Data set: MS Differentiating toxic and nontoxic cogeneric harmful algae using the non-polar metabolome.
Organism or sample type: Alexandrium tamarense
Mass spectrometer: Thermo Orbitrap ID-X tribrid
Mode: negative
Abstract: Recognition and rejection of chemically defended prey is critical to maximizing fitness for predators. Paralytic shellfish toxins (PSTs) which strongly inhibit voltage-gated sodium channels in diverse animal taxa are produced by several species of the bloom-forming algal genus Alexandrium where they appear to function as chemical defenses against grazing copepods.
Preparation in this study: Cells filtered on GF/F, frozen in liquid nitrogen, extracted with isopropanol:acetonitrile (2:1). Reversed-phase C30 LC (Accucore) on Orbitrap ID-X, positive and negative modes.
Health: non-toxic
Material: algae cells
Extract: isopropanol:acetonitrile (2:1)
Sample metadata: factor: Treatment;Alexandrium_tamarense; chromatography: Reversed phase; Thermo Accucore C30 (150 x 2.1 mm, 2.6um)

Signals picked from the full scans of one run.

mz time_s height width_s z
761.498 243 1.7e5 4 1
173.435 243 1.6e5 9 -
1054.917 243 1.3e5 4 -
885.504 243 1.1e5 3 -
1548.121 243 1.1e5 3 1
886.507 243 1.0e5 2 -
889.578 243 6.4e5 6 -
1623.197 243 2.2e5 6 1
1003.583 243 1.2e5 6 1
1644.188 244 6.9e5 4 1
1712.188 244 3.2e5 4 1
1479.091 244 2.6e5 4 1
549.526 244 2.3e5 6 1
561.419 244 1.4e5 4 -
724.480 244 1.0e5 6 1
798.574 244 5.1e5 5 1
1221.783 244 2.5e5 4 1
1621.186 244 2.2e5 7 -
890.581 245 3.2e5 6 1
1616.111 245 2.3e5 4 1
1175.777 246 1.5e5 4 1
985.519 246 2.6e5 4 1
882.559 246 2.3e5 4 1
1622.190 246 2.2e5 6 -
847.603 246 1.9e5 4 -
933.539 246 1.5e5 6 1
796.595 246 1.5e5 4 -
1048.504 246 1.2e5 3 1
1015.529 247 3.8e5 4 1
969.524 247 3.4e5 9 1
1030.522 247 1.8e5 3 1
949.534 247 1.5e5 4 1
701.499 247 1.2e5 3 -
1593.111 247 1.1e5 3 1
579.535 247 1.0e5 7 -
873.537 247 3.2e5 3 1
861.502 247 2.7e5 4 1
495.454 247 2.1e5 4 -
1009.591 247 1.9e5 3 1
731.489 247 1.5e5 3 -
661.468 247 1.5e5 4 -
1018.585 247 1.4e5 3 1
935.555 248 5.2e5 4 1
999.534 248 3.7e5 5 1
967.508 248 3.0e5 4 1
719.466 248 2.0e5 11 -
159.975 248 2.0e5 8 -
645.450 248 2.0e5 11 -
750.496 248 1.7e5 3 -
775.496 248 1.6e5 3 -
732.495 248 1.5e5 4 -
947.555 248 1.4e5 6 1
1041.545 248 1.4e5 4 1
1097.607 248 1.3e5 3 1
308.998 248 1.2e5 22 -
991.581 248 1.0e5 3 -
767.532 248 3.8e5 3 1
814.525 248 2.8e5 4 -
1059.592 248 1.9e5 3 1
1571.055 248 1.4e5 3 1
733.503 249 6.7e5 4 1
759.518 249 4.6e5 7 1
632.489 249 2.2e5 4 1
1460.050 249 1.0e5 3 1
938.530 249 2.8e5 3 1
817.548 249 1.2e5 3 1
892.541 250 2.9e5 6 1
890.525 251 4.7e5 4 1
858.610 251 4.6e5 5 1
762.508 251 4.2e5 4 1
936.515 251 3.9e5 4 1
636.476 251 2.9e5 5 -
812.509 251 2.5e5 4 1
1600.078 251 2.5e5 3 1
776.532 251 2.3e5 5 1
760.483 251 2.5e5 6 1
870.610 252 3.6e5 4 1
861.560 252 1.2e5 6 -
961.611 252 1.0e5 5 -
714.493 253 3.5e5 6 1
906.556 253 1.9e5 4 1
583.414 253 1.2e5 4 -
800.545 253 3.2e5 4 1
724.573 253 3.1e5 5 1
849.585 253 2.7e5 4 1
838.551 253 1.4e5 4 -
792.561 253 1.3e5 4 1
952.546 253 1.3e5 4 1
839.555 253 1.2e5 4 -
917.572 253 1.1e5 3 1
878.561 254 6.1e5 4 1
688.477 254 4.0e5 4 1
690.531 254 2.6e5 4 1
764.568 254 2.5e5 4 1
924.552 254 1.9e5 4 1
323.013 254 1.3e5 18 -
830.615 254 2.6e5 4 1
734.467 254 2.3e5 4 1
908.611 254 1.9e5 5 1
873.561 254 1.8e5 4 1
813.490 254 1.4e5 4 -
610.460 254 1.2e5 4 1
934.542 254 1.0e5 7 -
495.454 255 1.7e5 4 -
373.010 255 1.7e5 17 -
1231.716 255 1.5e5 4 1
846.610 255 1.3e5 4 1
771.518 255 1.3e5 4 -
978.495 255 1.2e5 4 -
977.492 255 1.1e5 4 -
383.353 255 3.6e5 13 1
969.524 255 3.2e5 4 1
345.104 255 2.1e5 18 -
1015.529 255 1.5e5 4 1
574.484 255 1.3e5 4 -
983.503 255 1.1e5 4 1
917.544 256 3.0e5 5 1
999.534 256 2.8e5 4 1
1057.576 256 2.0e5 4 1
949.497 256 1.6e5 4 1
1043.561 256 1.1e5 4 1
1550.087 257 4.4e5 3 1
759.526 257 3.3e5 3 -
707.489 257 3.2e5 4 1
821.467 257 2.9e5 6 1
814.532 257 2.4e5 4 -
750.500 257 2.3e5 5 -
967.508 257 1.9e5 4 1
933.517 257 1.5e5 4 1
702.492 257 1.1e5 5 -
684.461 257 1.1e5 3 -
630.477 257 3.8e5 4 1
789.511 257 2.7e5 4 1
933.539 257 1.5e5 7 -
589.450 258 2.6e5 5 1
656.493 258 1.8e5 4 1
1121.334 258 1.2e5 5 1
997.647 258 5.5e5 4 1
806.542 258 1.4e5 4 1
1287.733 258 1.2e5 6 1
1423.053 259 5.7e5 3 1
649.552 259 3.2e5 6 1
875.529 259 1.6e5 8 1
1342.025 260 2.8e5 4 1
197.808 260 2.5e5 5 -
195.811 260 1.8e5 4 -
199.805 260 1.2e5 4 -
387.026 260 1.1e5 9 -
646.505 260 6.2e5 6 1
830.555 260 3.0e5 4 1
521.470 260 1.4e5 6 1
866.600 260 1.1e5 5 1
828.540 261 1.7e5 4 1
806.483 261 1.7e5 4 1
866.564 261 1.2e5 5 -
782.496 261 1.0e5 4 -
872.626 262 4.2e5 4 1
871.482 262 5.1e5 3 1
675.568 262 4.5e5 5 1
1383.016 262 3.0e5 3 1
785.542 262 2.2e5 4 1
986.558 262 2.0e5 4 1
823.558 262 1.6e5 4 1
968.511 262 1.6e5 5 -
929.441 262 1.4e5 3 1
405.017 262 1.3e5 18 -
869.500 262 1.2e5 2 -
483.454 262 1.1e5 4 -
212.911 262 1.1e5 13 -
241.011 262 1.0e5 3 -
747.476 263 2.8e5 4 -
1409.032 263 1.3e5 2 1
800.516 263 4.7e5 4 -
852.584 263 3.2e5 4 1
589.501 263 3.1e5 3 -
170.833 263 1.5e5 8 -
1260.016 264 5.6e5 3 1
981.487 264 4.7e5 4 1
743.532 264 3.4e5 4 1
764.512 264 3.3e5 4 1
999.534 264 3.1e5 5 -
719.452 264 1.7e5 3 1
1011.498 264 1.6e5 3 -
1765.950 264 1.1e5 20 -
832.499 264 1.1e5 3 -
299.099 264 4.1e5 17 -
1027.566 264 2.2e5 4 1
721.503 264 1.9e5 4 1
1009.555 264 1.6e5 4 1
650.468 265 6.9e5 4 1
660.501 265 5.2e5 3 1
1185.994 265 3.6e5 3 1
293.176 265 2.7e5 7 1
1028.887 265 1.4e5 2 -
659.505 265 1.3e5 3 -
1197.912 265 1.2e5 2 -
642.490 265 1.1e5 3 -
1051.603 265 1.0e5 3 -
746.488 265 3.4e5 3 1
772.522 265 1.9e5 3 -
689.511 265 1.7e5 3 -
173.436 265 1.3e5 6 -
724.402 265 1.2e5 3 -
1007.612 265 1.1e5 11 -
813.480 266 4.1e5 3 -
811.464 266 3.1e5 3 -
816.563 266 2.8e5 2 -
636.277 266 2.7e5 4 1
815.532 266 2.5e5 3 1
997.519 266 2.4e5 4 1
916.595 266 1.9e5 4 -
1265.983 266 1.2e5 3 -
367.264 266 1.2e5 4 -
910.590 266 1.2e5 4 1
640.515 266 1.1e5 3 -
743.487 266 1.0e5 4 -
755.532 267 3.4e5 7 1
800.552 267 2.4e5 3 -
1437.066 267 1.7e5 3 1
915.546 268 2.7e5 6 1
231.932 268 2.2e5 4 -
689.547 268 1.9e5 5 -
670.424 268 1.4e5 2 -
668.426 268 1.2e5 3 -
801.557 268 1.2e5 6 -
847.444 269 4.7e5 3 1
871.465 269 4.2e5 3 1
1576.095 269 4.0e5 4 1
1039.596 269 2.9e5 7 1
688.425 269 2.7e5 4 1
686.467 269 2.6e5 3 1
1522.061 269 2.4e5 3 1
1714.056 269 2.2e5 3 1
975.533 269 2.2e5 5 -
837.529 269 4.8e5 4 1
485.274 269 4.1e5 3 -
1074.781 269 2.7e5 2 1
173.435 269 1.7e5 8 -
821.533 269 1.4e5 4 -
728.514 269 1.4e5 4 1
914.462 269 1.2e5 2 -
1570.058 269 1.2e5 3 1
1080.634 270 6.9e5 4 1
909.509 270 1.3e5 6 1
1107.703 270 1.2e5 3 -
1125.680 270 1.2e5 5 1
856.571 270 1.1e5 6 1
873.574 270 6.3e5 4 1
1213.984 270 2.1e5 7 1
688.448 270 1.9e5 2 -
703.563 270 1.8e5 4 1
779.534 270 1.5e5 3 -
1231.716 270 1.1e5 4 1
647.444 271 5.3e5 3 1
590.506 271 3.1e5 3 -
1601.163 271 2.5e5 3 1
612.476 271 1.8e5 2 -
689.511 271 1.7e5 2 -
1002.553 271 1.6e5 2 -
1067.633 271 1.5e5 2 1
159.975 271 1.2e5 4 -
843.561 271 1.0e5 4 -
963.586 272 4.0e5 3 1
739.516 272 2.6e5 4 1
505.352 272 2.4e5 3 -
991.581 272 1.6e5 4 -
737.498 272 1.5e5 3 -
1001.550 272 1.4e5 3 -
1462.135 272 1.4e5 3 1
479.352 272 1.3e5 2 -
731.522 272 1.2e5 3 -
947.554 272 1.0e5 11 1
933.539 272 5.5e5 3 1
679.433 272 3.5e5 3 1
771.451 272 2.4e5 3 1
523.359 272 1.6e5 3 -
657.473 273 4.5e5 4 1
1700.255 273 1.9e5 4 1
862.597 273 1.8e5 5 1
815.514 273 1.5e5 4 1
971.554 273 1.3e5 5 1
1485.103 273 1.2e5 4 1
704.547 273 1.1e5 3 -
717.579 273 1.0e5 3 -
940.614 273 6.8e5 6 1
875.553 273 6.1e5 5 1
1600.223 273 1.3e5 4 1
1099.273 274 6.7e5 4 1
840.582 274 2.1e5 6 1
675.465 274 1.1e5 4 1
880.579 274 1.1e5 4 1
953.652 274 1.1e5 4 -
701.481 274 6.5e5 5 1
700.484 274 1.9e5 5 -
788.545 275 2.7e5 6 1
1123.731 275 1.7e5 6 1
566.479 275 2.1e5 5 1
1501.139 275 1.0e5 4 1
909.517 276 1.1e5 5 -
1502.086 277 1.3e5 3 1
887.520 277 5.2e5 4 1
1132.627 277 3.4e5 5 1
736.483 277 3.2e5 4 1
612.476 277 3.0e5 4 1
800.589 277 2.7e5 5 1
824.626 277 1.9e5 5 1
690.493 277 1.8e5 6 1
1839.189 277 1.7e5 4 1
790.532 277 1.6e5 4 1
576.499 277 1.4e5 4 1
1003.619 277 1.2e5 4 1
473.005 278 1.0e5 43 -
798.610 278 3.1e5 4 1
844.571 279 5.4e5 5 1
969.524 279 2.9e5 7 1
842.555 279 2.4e5 6 1
967.508 279 1.8e5 7 1
833.579 279 2.6e5 5 1
1135.349 280 1.4e5 3 1
666.531 280 4.7e5 4 1
1715.172 280 1.0e5 3 1
1074.621 281 3.5e5 8 1
798.511 281 1.0e5 6 -
1094.650 282 2.5e5 6 1
702.508 282 2.1e5 6 1
738.417 282 1.8e5 5 1
640.625 282 1.3e5 4 -
1656.164 282 5.8e5 4 1
1242.016 282 5.1e5 4 1
702.441 282 3.0e5 4 1
703.527 282 2.8e5 6 1
1213.029 282 1.7e5 4 -
748.446 282 1.5e5 4 1
673.520 282 1.3e5 6 -
231.932 282 1.2e5 11 -
537.018 282 1.1e5 4 -
720.451 282 1.1e5 6 -
728.524 282 1.1e5 6 -
1041.582 282 1.0e5 12 1
689.584 283 3.5e5 5 1
173.435 283 2.5e5 8 -
656.506 283 1.6e5 6 -
1555.036 283 1.5e5 3 1
1817.549 283 1.3e5 3 1
742.530 283 1.2e5 5 -
1207.043 283 1.1e5 2 -
692.547 283 1.1e5 5 1
800.545 283 1.1e5 4 -
677.516 283 1.1e5 4 -
1054.742 283 1.0e5 5 1
1214.026 283 5.7e5 4 1
600.453 283 3.7e5 6 1
566.478 283 1.9e5 5 1
674.517 284 6.4e5 6 1
760.504 284 3.9e5 6 1
784.496 284 1.6e5 4 1
628.511 284 1.5e5 4 -
1097.880 284 1.5e5 4 1
1170.003 284 1.5e5 4 1
1168.952 284 1.2e5 3 -
1365.058 284 2.8e5 4 1
1612.135 284 2.2e5 3 1
745.537 284 1.1e5 7 -
1023.447 284 1.1e5 4 1
658.508 285 2.3e5 4 -
1403.986 285 1.1e5 3 1
669.436 285 1.1e5 6 -
1391.073 285 4.3e5 4 1
1022.629 285 2.5e5 4 1
397.369 286 1.2e5 9 -
1007.612 287 5.0e5 7 -
939.911 287 2.7e5 3 1
874.642 287 1.2e5 3 -
1016.568 287 1.1e5 3 1
1161.976 287 1.1e5 3 1
913.535 287 1.1e5 4 -
659.512 287 1.0e5 5 -
924.658 287 5.8e5 5 1
1240.021 287 4.2e5 4 1
565.456 287 3.1e5 5 1
789.529 287 3.0e5 4 1
514.460 287 2.9e5 5 1
686.477 287 2.3e5 4 1
676.448 287 1.2e5 3 -
985.519 287 1.1e5 4 1
677.480 288 5.8e5 3 1
835.538 288 3.1e5 4 1
867.546 288 3.0e5 5 1
753.512 288 2.4e5 4 1
769.547 288 1.8e5 8 1
676.484 288 1.7e5 3 -
204.989 288 1.4e5 31 -
963.626 288 1.3e5 3 -
1542.110 288 1.0e5 3 1
855.537 288 5.0e5 6 1
1010.694 288 4.9e5 4 1
684.524 288 2.7e5 6 1
975.956 288 1.8e5 3 1
990.602 288 1.8e5 3 1
968.511 288 1.7e5 5 -
